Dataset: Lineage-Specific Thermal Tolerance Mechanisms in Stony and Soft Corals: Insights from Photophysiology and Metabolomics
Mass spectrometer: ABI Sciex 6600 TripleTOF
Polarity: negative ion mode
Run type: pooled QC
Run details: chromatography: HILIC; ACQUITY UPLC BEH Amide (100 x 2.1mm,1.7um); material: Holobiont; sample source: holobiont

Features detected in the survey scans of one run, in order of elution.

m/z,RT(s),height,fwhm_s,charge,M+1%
414.132,20,7.7e6,3,-,-
835.146,20,7.0e6,3,-,-
337.983,20,6.9e6,3,-,-
118.919,20,6.8e6,4,-,-
79.957,20,6.8e6,3,-,-
413.123,20,6.6e6,3,-,-
797.150,20,6.4e6,3,-,-
331.983,20,5.2e6,3,-,-
435.057,20,5.1e6,3,-,-
699.223,20,4.4e6,3,-,-
334.059,20,1.2e7,3,-,-
492.500,20,1.0e7,3,-,-
426.094,20,8.7e6,3,-,-
449.055,20,8.2e6,3,-,-
318.351,20,7.4e6,3,-,-
330.337,20,6.9e6,3,-,-
337.013,20,6.0e6,2,-,-
841.139,20,5.3e6,3,-,-
694.252,21,1.4e7,3,-,-
659.290,21,1.0e7,2,-,-
508.157,21,1.0e7,3,-,-
335.089,21,6.8e6,3,-,-
218.057,22,1.3e7,4,-,-
494.142,22,1.3e7,3,-,-
165.031,22,9.7e6,3,-,-
438.104,22,8.8e6,4,-,-
155.035,22,8.5e6,3,-,-
291.963,22,8.3e6,3,-,-
240.052,22,7.8e6,3,-,-
402.131,22,7.3e6,3,-,-
415.128,22,5.7e6,4,-,-
230.057,22,5.3e6,3,-,-
475.010,22,1.4e7,3,-,-
151.051,22,1.4e7,3,-,-
390.131,22,1.2e7,3,-,-
504.976,22,1.1e7,3,-,-
306.062,22,1.0e7,3,-,-
617.211,22,9.5e6,3,-,-
251.068,22,8.4e6,3,-,-
412.250,22,7.8e6,3,-,-
489.278,22,7.2e6,3,-,-
348.084,22,6.3e6,3,-,-
605.949,23,1.5e7,3,-,-
285.089,23,1.4e7,3,-,-
606.948,23,1.4e7,3,-,-
545.189,23,1.2e7,3,-,-
629.943,23,1.2e7,3,2,67
326.115,23,1.1e7,2,-,-
291.099,23,9.2e6,3,-,-
492.163,23,9.0e6,3,-,-
716.242,23,8.8e6,3,-,-
365.125,23,8.7e6,2,-,-
500.142,23,8.2e6,3,-,-
677.232,23,7.6e6,3,-,-
532.158,23,6.6e6,4,-,-
288.063,23,5.8e6,6,-,-
186.031,23,4.8e6,7,-,-
314.213,23,4.6e6,9,-,-
319.057,23,4.1e6,6,-,-
607.450,23,3.9e6,3,-,-
382.115,23,3.7e6,6,-,-
244.083,23,3.0e6,9,-,-
282.969,24,1.5e7,3,-,-
467.131,24,1.4e7,3,-,-
334.105,24,1.3e7,4,-,-
473.156,24,1.2e7,3,-,-
328.130,24,1.2e7,2,-,-
624.205,24,1.1e7,2,-,-
145.041,24,1.1e7,4,-,-
566.199,24,9.6e6,3,-,-
277.083,24,9.5e6,5,-,-
163.015,24,9.3e6,3,-,-
344.125,24,9.3e6,3,-,-
544.255,24,9.2e6,4,-,-
448.136,24,9.2e6,3,-,-
575.436,24,8.1e6,6,-,-
325.094,24,7.9e6,3,-,-
204.067,24,7.5e6,3,-,-
96.960,24,7.1e6,6,-,-
264.140,24,6.9e6,3,-,-
284.966,24,6.2e6,3,-,-
407.110,24,5.6e6,5,-,-
417.142,24,4.2e6,3,-,-
557.321,24,1.4e7,3,-,-
240.078,24,1.3e7,3,-,-
227.083,24,1.3e7,3,-,-
552.184,24,1.0e7,3,-,-
245.057,24,1.0e7,4,-,-
187.051,24,8.8e6,5,-,-
173.036,24,8.4e6,5,-,-
208.051,24,8.3e6,3,-,-
298.084,24,7.8e6,3,-,-
168.030,24,6.8e6,5,-,-
137.012,24,5.0e6,5,-,-
159.020,24,4.5e6,12,-,-
353.201,24,4.0e6,3,-,-
135.020,24,3.9e6,9,-,-
219.041,25,1.2e7,8,-,-
270.140,25,1.1e7,3,-,-
401.245,25,1.1e7,4,-,-
261.052,25,8.3e6,4,-,-
143.025,25,6.4e6,3,-,-
270.089,25,6.2e6,3,-,-
159.981,25,4.9e6,3,-,-
282.910,25,4.0e6,3,-,-
167.048,25,3.9e6,6,-,-
187.015,25,2.6e6,5,-,-
501.256,25,2.4e6,3,-,-
350.136,26,1.4e7,2,-,-
309.073,26,1.3e7,7,-,-
249.052,26,1.2e7,11,-,-
605.211,26,1.2e7,5,1,34
380.714,26,1.1e7,3,-,-
507.299,26,1.1e7,3,-,-
489.362,26,1.1e7,3,-,-
250.125,26,9.4e6,4,-,-
252.088,26,9.3e6,7,-,-
84.009,26,8.8e6,7,-,-
121.007,26,8.3e6,7,-,-
198.077,26,7.2e6,2,-,-
569.319,26,6.0e6,3,-,-
366.131,26,6.0e6,7,-,-
90.035,26,5.8e6,7,-,-
421.299,26,5.4e6,3,-,-
137.024,26,5.2e6,4,-,-
229.062,26,5.0e6,3,-,-
424.016,26,3.4e6,3,-,-
417.211,26,1.5e7,3,-,-
278.146,26,1.4e7,5,2,27
282.186,26,1.4e7,3,-,-
125.024,26,1.0e7,5,-,-
248.093,26,1.0e7,3,-,-
110.001,26,9.9e6,5,-,-
353.216,26,9.2e6,3,-,-
82.006,26,8.4e6,5,-,-
244.109,26,7.9e6,4,-,-
131.061,26,6.5e6,3,-,-
288.099,26,6.5e6,3,-,-
106.030,26,5.7e6,7,-,-
123.009,26,4.8e6,3,-,-
308.125,26,4.6e6,7,-,-
215.046,26,4.2e6,8,-,-
499.157,26,3.5e6,3,-,-
328.898,26,3.2e6,4,-,-
776.264,26,2.6e6,3,-,-
236.068,27,1.1e7,9,-,-
80.014,27,7.6e6,6,-,-
131.025,27,6.1e6,3,-,-
605.446,27,5.3e6,3,-,-
183.013,27,5.2e6,3,-,-
113.037,27,4.1e6,5,-,-
550.168,27,3.7e6,4,-,-
427.136,28,1.5e7,7,1,20
186.041,28,1.1e7,5,-,-
423.014,28,9.5e6,7,-,-
441.153,28,8.9e6,5,-,-
323.169,28,5.3e6,3,-,-
509.331,28,4.6e6,3,-,-
274.084,28,4.2e6,8,-,-
273.088,28,3.3e6,7,-,-
184.025,28,3.3e6,5,-,-
519.174,28,1.4e7,4,-,-
169.051,28,1.4e7,3,-,-
97.029,28,1.1e7,5,-,-
303.099,28,1.1e7,6,-,-
271.040,28,8.6e6,3,-,-
199.061,28,8.3e6,3,-,-
451.061,28,7.8e6,3,-,-
121.017,28,6.9e6,3,-,-
136.999,28,5.9e6,3,-,-
169.014,28,5.2e6,3,-,-
134.025,28,5.0e6,13,-,-
899.333,28,4.4e6,3,-,-
120.019,28,3.1e6,4,-,-
783.201,28,2.2e6,3,-,-
450.062,29,1.5e7,4,-,-
449.064,29,1.5e7,4,2,49
192.067,29,1.1e7,7,-,-
653.302,29,1.0e7,7,-,-
448.065,29,6.6e6,4,2,54
337.205,29,6.4e6,3,-,-
455.255,29,4.7e6,3,-,-
431.076,29,3.0e6,3,-,-
148.040,30,1.5e7,3,-,-
874.300,30,1.4e7,3,-,-
591.431,30,1.4e7,3,1,45
241.083,30,1.1e7,3,-,-
91.030,30,1.0e7,5,-,-
155.035,30,9.5e6,4,-,-
563.200,30,9.1e6,5,-,-
549.185,30,8.6e6,4,-,-
162.020,30,7.7e6,5,-,-
577.415,30,7.7e6,2,-,-
724.309,30,7.7e6,3,-,-
141.019,30,5.3e6,4,-,-
538.168,30,4.3e6,5,-,-
425.120,30,4.0e6,4,-,-
552.221,30,3.6e6,4,-,-
210.077,30,1.3e7,3,-,-
586.451,30,1.3e7,3,-,-
